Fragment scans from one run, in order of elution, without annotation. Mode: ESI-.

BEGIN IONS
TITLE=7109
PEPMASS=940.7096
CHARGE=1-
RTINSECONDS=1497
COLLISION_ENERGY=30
112.987 4
224.070 3
253.217 4
279.233 4
281.249 100
282.252 8
365.343 3
391.359 30
END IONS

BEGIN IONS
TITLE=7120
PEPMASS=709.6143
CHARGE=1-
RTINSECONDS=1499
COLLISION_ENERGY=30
61.988 100
END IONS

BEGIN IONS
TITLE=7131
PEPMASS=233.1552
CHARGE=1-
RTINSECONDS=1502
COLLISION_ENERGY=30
83.051 2
233.155 100
END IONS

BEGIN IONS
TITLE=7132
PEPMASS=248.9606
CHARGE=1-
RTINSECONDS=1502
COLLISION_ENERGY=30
103.921 5
112.987 100
228.990 3
END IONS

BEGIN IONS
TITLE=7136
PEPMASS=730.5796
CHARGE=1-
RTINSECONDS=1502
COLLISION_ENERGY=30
69.940 6
255.233 100
492.345 6
END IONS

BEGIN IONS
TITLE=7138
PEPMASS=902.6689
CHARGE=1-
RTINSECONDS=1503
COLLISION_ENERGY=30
101.102 3
140.013 7
161.021 3
164.120 3
181.190 3
196.039 4
212.162 4
265.724 4
267.285 4
285.259 4
295.741 4
329.249 100
337.089 3
393.375 63
486.728 3
561.680 5
626.683 4
END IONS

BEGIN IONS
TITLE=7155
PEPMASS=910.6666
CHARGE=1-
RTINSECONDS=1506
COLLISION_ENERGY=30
68.996 3
112.987 100
END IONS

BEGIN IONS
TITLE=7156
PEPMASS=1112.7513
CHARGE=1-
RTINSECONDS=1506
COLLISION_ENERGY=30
89.025 8
101.025 8
112.987 100
113.025 7
119.036 3
179.057 3
243.049 7
674.648 8
END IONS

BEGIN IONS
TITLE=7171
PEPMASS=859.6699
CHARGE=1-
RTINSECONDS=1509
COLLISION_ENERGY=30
61.988 100
78.959 4
152.997 8
281.248 4
353.342 5
354.346 5
END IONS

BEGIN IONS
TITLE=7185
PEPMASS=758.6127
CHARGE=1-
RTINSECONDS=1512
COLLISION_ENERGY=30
281.249 33
309.280 27
337.312 100
438.299 7
END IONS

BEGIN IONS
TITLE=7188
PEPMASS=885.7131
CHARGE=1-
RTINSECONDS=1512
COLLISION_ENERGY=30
78.959 29
168.044 94
825.690 100
826.694 10
END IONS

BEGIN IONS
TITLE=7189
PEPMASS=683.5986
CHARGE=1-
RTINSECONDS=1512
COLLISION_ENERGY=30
61.988 100
END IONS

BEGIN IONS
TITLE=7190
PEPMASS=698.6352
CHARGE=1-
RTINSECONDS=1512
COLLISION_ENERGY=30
53.028 30
61.988 28
71.014 40
135.088 22
277.750 25
281.249 27
312.793 25
327.003 25
366.374 40
408.385 100
END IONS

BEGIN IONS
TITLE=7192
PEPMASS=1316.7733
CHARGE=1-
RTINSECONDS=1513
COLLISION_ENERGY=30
101.026 29
112.987 100
113.026 25
119.036 5
143.036 9
161.047 32
179.057 27
221.067 31
228.892 8
243.049 25
314.287 5
405.102 8
620.285 5
648.633 22
733.702 5
810.686 9
953.132 5
1156.766 9
END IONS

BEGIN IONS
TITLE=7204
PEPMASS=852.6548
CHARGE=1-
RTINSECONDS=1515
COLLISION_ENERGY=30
140.013 5
196.038 4
281.249 100
391.359 35
END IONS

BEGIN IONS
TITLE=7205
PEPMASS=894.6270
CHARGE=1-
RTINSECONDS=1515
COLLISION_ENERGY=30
140.013 4
253.217 6
281.249 100
365.343 32
END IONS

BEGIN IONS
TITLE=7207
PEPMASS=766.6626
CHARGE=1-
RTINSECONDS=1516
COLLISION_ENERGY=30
74.890 4
79.110 3
83.051 4
87.009 87
109.093 4
119.036 16
127.041 32
129.006 4
144.993 29
145.052 100
267.915 4
337.703 4
404.309 4
683.232 5
END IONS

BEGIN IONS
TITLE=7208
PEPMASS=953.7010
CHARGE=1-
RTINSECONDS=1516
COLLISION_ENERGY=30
112.987 100
825.686 8
END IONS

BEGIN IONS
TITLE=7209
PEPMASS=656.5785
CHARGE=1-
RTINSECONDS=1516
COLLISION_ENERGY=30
108.024 100
115.144 76
124.846 74
398.450 87
440.732 89
END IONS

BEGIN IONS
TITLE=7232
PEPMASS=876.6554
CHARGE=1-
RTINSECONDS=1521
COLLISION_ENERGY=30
140.013 9
196.039 5
285.259 8
329.249 100
330.252 8
367.359 81
368.363 6
564.406 5
END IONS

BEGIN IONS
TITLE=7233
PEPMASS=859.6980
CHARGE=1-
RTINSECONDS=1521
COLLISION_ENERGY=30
78.959 32
88.919 4
89.992 4
96.080 4
168.044 90
214.018 4
227.786 4
232.275 4
255.232 5
279.974 4
281.249 5
298.866 4
340.300 4
375.012 4
607.609 4
642.987 4
799.675 100
800.678 7
END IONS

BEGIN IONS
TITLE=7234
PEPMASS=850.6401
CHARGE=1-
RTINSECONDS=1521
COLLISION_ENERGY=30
140.013 9
196.039 5
259.243 11
303.233 100
304.237 6
367.359 59
368.363 4
564.404 3
END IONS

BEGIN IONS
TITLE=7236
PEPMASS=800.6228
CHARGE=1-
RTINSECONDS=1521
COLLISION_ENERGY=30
255.233 100
281.249 20
311.296 5
337.311 6
339.328 6
365.343 35
416.246 3
766.388 3
END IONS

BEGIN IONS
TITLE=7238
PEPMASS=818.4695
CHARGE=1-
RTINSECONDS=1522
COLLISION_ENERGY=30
77.984 77
109.013 80
187.038 76
210.931 90
309.055 83
324.038 97
324.899 87
508.787 90
575.557 89
580.883 85
647.391 88
672.391 83
758.799 90
784.781 100
END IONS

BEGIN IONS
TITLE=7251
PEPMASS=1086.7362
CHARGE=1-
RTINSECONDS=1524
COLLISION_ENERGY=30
89.025 8
101.025 11
112.987 100
113.026 6
119.036 3
179.057 3
243.049 6
648.633 6
814.654 4
END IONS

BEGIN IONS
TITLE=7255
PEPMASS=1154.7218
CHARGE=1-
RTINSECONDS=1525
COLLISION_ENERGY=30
89.025 4
101.025 7
112.987 100
END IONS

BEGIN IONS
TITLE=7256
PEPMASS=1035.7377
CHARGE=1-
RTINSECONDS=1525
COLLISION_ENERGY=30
74.098 73
78.096 71
127.899 83
215.197 82
242.114 89
453.395 81
459.766 93
544.811 83
593.291 81
630.331 97
988.024 100
END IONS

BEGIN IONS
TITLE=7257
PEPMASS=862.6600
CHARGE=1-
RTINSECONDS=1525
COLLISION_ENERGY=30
61.986 5
61.988 4
255.233 100
255.944 5
307.764 5
339.328 44
END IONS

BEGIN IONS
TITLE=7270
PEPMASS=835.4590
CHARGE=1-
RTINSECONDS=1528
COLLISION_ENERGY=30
61.988 100
71.104 5
END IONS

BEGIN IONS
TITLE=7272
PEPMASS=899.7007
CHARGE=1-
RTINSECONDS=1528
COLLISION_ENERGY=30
78.959 58
132.934 8
152.997 100
171.943 7
227.874 10
251.222 7
274.288 8
281.249 43
282.253 16
393.374 82
394.377 87
529.366 14
827.859 9
END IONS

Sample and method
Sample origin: Homo sapiens
Acquired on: Thermo Q Exactive Orbitrap
Run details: material: pancreatic cancer cells; strain: MiaPaCa-2; extract: methanol/MTBE/water lipid extraction (upper MTBE phase); chromatography: Reversed phase; Cadenza CD-C18 HPLC column (3.0 μm) 2.0 mm i.d. x 150 mm length (Imtakt, CD025)
Dataset: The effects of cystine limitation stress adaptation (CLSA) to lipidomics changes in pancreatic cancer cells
